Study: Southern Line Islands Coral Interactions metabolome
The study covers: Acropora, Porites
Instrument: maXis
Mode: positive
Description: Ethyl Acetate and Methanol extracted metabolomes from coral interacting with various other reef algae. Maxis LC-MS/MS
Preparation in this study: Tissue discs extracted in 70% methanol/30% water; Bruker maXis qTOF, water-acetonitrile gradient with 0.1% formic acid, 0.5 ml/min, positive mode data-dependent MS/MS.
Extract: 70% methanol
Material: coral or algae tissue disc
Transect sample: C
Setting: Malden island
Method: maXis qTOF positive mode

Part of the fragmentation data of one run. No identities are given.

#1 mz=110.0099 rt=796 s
strong (>30%): 98.9630

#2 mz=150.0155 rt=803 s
strong (>30%): 90.9075 96.9985 124.0062 124.0705 133.0742 134.1000
medium (5-30%): 104.0113 124.1303

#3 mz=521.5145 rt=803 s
strong (>30%): 151.1533 251.1209 254.1198 265.0993 269.1296 291.1174 299.1145 308.3265 316.1942 317.8456 351.2202 360.0668 374.1259 376.3235 378.1365 384.8694 387.3372 391.1697 392.2214 402.8242 427.2307 434.2113 439.0689 442.4828 454.8346 469.1696 475.0509 511.3646

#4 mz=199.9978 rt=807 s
strong (>30%): 106.9931 113.9442 115.9243 120.9496 122.9491 128.9504 132.9543 138.9631 140.9467 140.9602 141.9672 142.0123 158.9682 174.9664 175.9682 176.9821 177.9619 178.9723
medium (5-30%): 115.0324 139.9516 156.9808

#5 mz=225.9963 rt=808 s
strong (>30%): 96.9382 97.9697 98.9611 100.9340 101.9512 105.0103 109.1061 115.9650 116.9711 119.0870 120.9529 122.8366 126.9647 128.9484 137.9691 138.9668 140.9895 148.9466 156.9746 157.0107 166.9583 167.0033 167.9279 174.9914 189.0224 194.9069 197.9137 201.8786

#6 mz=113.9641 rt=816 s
strong (>30%): 109.1017 112.0758

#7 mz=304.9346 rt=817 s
strong (>30%): 126.1005 135.0530 138.9620 161.0641 163.1521 172.8875 173.8702 193.0772 199.1531 202.9176 204.1840 208.8748 243.9036 245.8938 249.8986 251.8815 252.9224 253.9294 263.9022 264.9016 264.9373 273.9605 282.9005 283.2320 290.7066 301.8469 303.1380 303.1866

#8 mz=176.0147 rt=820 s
strong (>30%): 94.9089 114.0863 120.9225 122.9466 123.9505 128.9863 130.0667 132.0124 134.9510 138.9536 139.9504 140.9514 154.9671 156.9627 158.9767
medium (5-30%): 94.0654 128.9592 143.0574

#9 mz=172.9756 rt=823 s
strong (>30%): 99.9792 102.9926 106.9916 113.9631 128.9886 130.0092 132.0026 133.0733 134.9418 138.9477 138.9679 141.0651 150.0174 151.0260 155.9050 156.0318 157.1201 159.0997 162.9486
medium (5-30%): 98.9649 107.9530 113.9843 114.9809 133.9265 136.9491 138.9313

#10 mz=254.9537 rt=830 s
strong (>30%): 155.9176 201.9405 234.9502
medium (5-30%): 105.0816 107.0864 109.0644 111.0416 117.9645 123.0836 132.9518 144.9084 165.9220 168.9195 169.9869 178.9960 182.9021 183.9149 188.9702 198.9168 201.9207 203.9337 216.9364 224.9051 235.9469 238.8816 250.8653 252.9564 252.9818

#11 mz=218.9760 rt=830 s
strong (>30%): 96.9440 131.0151 136.9205 141.9860 154.9969 156.8061 172.9423 178.9747 180.9599 185.9400 193.9574 194.9483
medium (5-30%): 64.0011 95.9530 101.9491 111.0122 138.9220 154.9325 155.0217 156.8435 161.9543 165.9835 170.9562 179.9826 191.0250 194.9900 196.9123 199.9036

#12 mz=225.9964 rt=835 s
strong (>30%): 96.9401 115.9477 117.9818 120.9544 123.9463 128.9277 138.9649 138.9878 144.9660 156.9762 158.9543 160.0200 166.9619 174.9861 184.9700
medium (5-30%): 100.9288 110.9619 115.0857 118.9653 135.9658 137.9643 140.9846 148.9456 151.9348 163.1114
weak (<5%): 107.9656

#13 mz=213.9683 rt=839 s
strong (>30%): 96.9244 106.9546 115.9734 120.9546 122.9688 132.9541 143.0195 154.9251 156.9532 156.9731 166.0810 170.0986 183.1175 194.9400
medium (5-30%): 130.9354 174.9846
